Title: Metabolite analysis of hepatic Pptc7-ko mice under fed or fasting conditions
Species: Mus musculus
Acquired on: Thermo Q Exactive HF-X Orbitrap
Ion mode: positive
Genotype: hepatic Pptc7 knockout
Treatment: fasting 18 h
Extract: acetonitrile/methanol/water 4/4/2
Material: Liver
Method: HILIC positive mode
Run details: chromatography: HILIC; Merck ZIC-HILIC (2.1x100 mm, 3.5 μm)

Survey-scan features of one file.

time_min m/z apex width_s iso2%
8.37 329.142 6.9e5 5 -
8.37 386.867 5.0e5 4 -
8.37 701.409 3.6e5 20 -
8.38 316.212 2.3e6 4 -
8.38 173.128 2.3e6 5 -
8.38 218.175 1.8e6 7 -
8.38 750.522 1.6e6 4 15
8.38 293.078 1.6e6 7 -
8.38 685.436 1.6e6 9 13
8.38 217.092 1.3e6 7 -
8.38 277.101 1.0e6 6 16
8.38 192.040 9.3e5 7 -
8.38 794.547 7.7e5 3 13
8.38 271.096 7.3e5 5 -
8.38 364.152 6.8e5 5 -
8.38 255.119 6.8e5 6 17
8.38 405.128 6.4e5 5 -
8.38 133.099 5.8e5 6 -
8.38 192.159 5.7e5 4 -
8.38 342.170 5.4e5 4 -
8.38 340.072 5.1e5 9 -
8.38 236.074 4.9e5 6 -
8.38 502.280 4.0e5 6 -
8.38 261.043 3.2e5 5 -
8.38 476.202 2.9e5 3 -
8.38 411.145 2.8e5 5 -
8.38 389.151 2.6e5 6 -
8.39 74.072 1.2e6 4 -
8.39 330.227 3.0e5 8 -
8.40 200.074 1.4e6 4 -
8.40 623.349 3.0e5 7 -
8.42 177.102 1.8e6 3 -
8.42 245.222 5.5e5 5 -
8.42 529.980 3.3e5 4 -
8.42 235.108 2.9e5 3 -
8.43 112.087 7.3e5 6 -
8.43 190.097 5.1e5 3 -
8.43 173.071 4.3e5 3 -
8.44 124.087 7.0e5 34 -
8.44 748.543 5.6e5 5 -
8.44 130.106 2.5e5 7 -
8.44 199.157 2.3e5 3 -
8.45 162.149 7.5e5 4 -
8.45 194.121 7.0e5 3 -
8.46 135.121 5.0e5 14 -
8.47 597.334 3.4e5 6 -
8.47 148.025 2.4e5 11 -
8.48 952.401 5.5e5 3 -
8.48 199.101 4.1e5 5 -
8.49 192.102 3.7e5 5 -
8.49 174.713 2.3e5 4 -
8.50 179.035 2.3e5 7 -
8.51 175.146 3.7e5 6 -
8.51 434.313 3.5e5 23 -
8.51 926.385 3.2e5 4 -
8.51 180.149 2.7e5 15 -
8.53 249.061 4.8e5 5 -
8.54 159.092 1.1e6 5 -
8.54 107.967 9.8e5 40 -
8.54 265.177 9.1e5 8 -
8.54 152.057 7.4e5 5 -
8.54 158.084 3.8e5 5 -
8.55 304.212 2.2e6 3 -
8.55 284.099 1.0e6 5 -
8.55 613.282 4.2e5 4 -
8.55 253.239 3.5e5 11 -
8.55 216.121 3.5e5 4 -
8.55 194.139 3.3e5 4 -
8.56 168.150 1.7e6 5 -
8.56 98.097 6.7e5 6 -
8.56 268.152 5.4e5 5 -
8.56 306.081 4.7e5 5 -
8.56 117.111 2.6e5 4 -
8.56 166.134 2.4e5 12 -
8.57 302.196 2.9e6 4 -
8.58 139.098 1.6e6 3 -
8.58 87.100 1.4e6 7 -
8.58 100.087 8.0e5 36 -
8.58 234.196 7.7e5 4 -
8.58 277.101 6.0e5 6 -
8.58 177.069 4.3e5 8 -
8.58 69.071 4.2e5 6 -
8.58 572.337 4.0e5 3 -
8.58 271.096 3.7e5 6 -
8.58 255.119 3.7e5 6 -
8.58 364.152 2.7e5 4 -
8.58 126.066 2.4e5 3 -
8.58 405.128 2.3e5 4 -
8.58 329.142 2.3e5 4 -
8.59 120.102 1.8e6 3 -
8.59 293.078 1.2e6 5 -
8.59 599.548 9.6e5 3 -
8.59 132.201 3.9e5 3 -
8.59 220.181 3.7e5 31 -
8.59 114.103 3.7e5 3 -
8.59 236.074 3.3e5 6 -
8.59 113.108 3.1e5 14 -
8.60 334.055 8.2e5 5 -
8.60 416.058 3.7e5 5 -
8.60 570.321 2.5e5 3 -
8.60 140.118 2.5e5 7 -
8.61 546.321 2.4e5 3 -
8.62 200.997 6.9e5 37 -
8.63 544.305 2.4e5 3 -
8.66 623.349 7.8e5 5 -
8.66 174.160 5.0e5 7 -
8.67 199.999 2.4e6 47 -
8.67 158.118 2.0e6 7 -
8.67 199.001 1.7e6 39 -
8.67 329.007 7.7e5 35 -
8.67 202.969 7.4e5 63 -
8.67 281.952 3.8e5 32 -
8.67 659.405 2.4e5 5 -
8.68 284.972 6.1e5 63 -
8.68 621.334 3.5e5 5 -
8.68 189.970 3.5e5 47 -
8.68 178.090 2.5e5 11 -
8.69 597.334 8.4e5 4 -
8.69 248.005 2.5e5 36 -
8.69 619.317 2.3e5 4 -
8.70 595.318 3.1e5 5 -
8.73 271.973 3.4e5 44 -
8.73 569.302 2.7e5 4 -
8.75 202.119 9.7e5 6 -
8.78 154.084 5.9e5 6 -
8.78 190.155 3.1e5 6 -
8.78 189.135 3.1e5 4 -
8.81 120.966 4.9e5 42 -
8.81 176.128 3.3e5 4 -
8.83 226.144 2.6e5 4 -
8.84 105.043 2.9e6 66 -
8.84 105.996 3.3e5 36 -
8.86 254.136 2.8e6 6 -
8.86 133.032 1.5e6 7 5
8.86 194.022 1.0e6 7 4
8.86 265.177 4.2e5 17 -
8.87 282.120 1.7e6 4 -
8.87 130.086 9.3e5 8 -
8.87 102.038 6.8e5 7 -
8.87 104.053 4.7e5 7 -
8.91 208.075 3.4e5 38 -
8.91 206.040 2.7e5 5 -
8.91 288.180 2.4e5 7 -
8.92 539.221 3.0e5 4 -
8.97 103.087 5.0e5 5 -
8.97 430.316 4.3e5 4 -
8.98 344.984 2.0e6 34 -
8.98 206.077 1.9e6 56 -
8.98 247.004 1.8e6 36 -
8.98 420.971 9.3e5 33 -
8.98 351.001 6.9e5 36 -
8.98 338.968 6.3e5 33 -
8.98 323.040 6.2e5 37 15
8.98 364.016 5.9e5 34 -
8.98 199.039 4.7e5 37 -
8.98 502.974 3.7e5 34 -
8.98 183.062 3.6e5 41 -
8.98 187.999 3.0e5 48 -
8.98 508.991 2.5e5 32 -
8.99 146.118 2.7e5 7 -
9.01 124.087 6.2e5 5 -
9.01 178.086 2.8e5 7 -
9.02 166.051 1.4e6 61 -
9.02 304.008 9.2e5 35 -
9.02 241.049 8.4e5 51 -
9.02 426.988 5.7e5 34 -
9.02 404.993 5.0e5 33 -
9.02 278.955 4.4e5 37 -
9.02 225.029 4.3e5 65 -
9.02 433.005 3.3e5 36 -
9.02 360.958 2.7e5 33 -
9.02 486.996 2.4e5 33 -
9.03 166.084 2.8e6 5 -
9.03 172.094 2.1e6 5 -
9.03 182.058 2.5e5 6 -
9.05 126.092 2.6e6 5 -
9.05 379.994 8.5e5 24 -
9.05 145.099 2.4e5 5 -
9.06 276.181 1.3e6 5 -
9.06 297.991 9.2e5 36 -
9.06 185.021 8.2e5 58 -
9.06 339.018 7.6e5 36 -
9.06 206.027 6.3e5 37 -
9.06 162.014 6.2e5 4 -
9.06 223.058 5.3e5 55 -
9.06 223.008 5.3e5 37 -
9.06 190.155 4.3e5 5 -
9.06 282.013 4.1e5 52 -
9.06 263.985 3.1e5 34 -
9.06 322.990 3.0e5 35 -
9.07 154.084 3.5e5 6 -
9.07 72.081 2.9e5 14 -
9.07 249.002 2.8e5 35 -
9.10 178.144 1.9e6 4 -
9.10 128.954 3.0e5 33 -
9.10 154.134 2.8e5 41 -
9.11 225.207 5.2e5 34 -
9.12 148.097 5.5e5 6 -
9.12 244.111 3.7e5 4 -
9.12 184.003 3.3e5 90 -
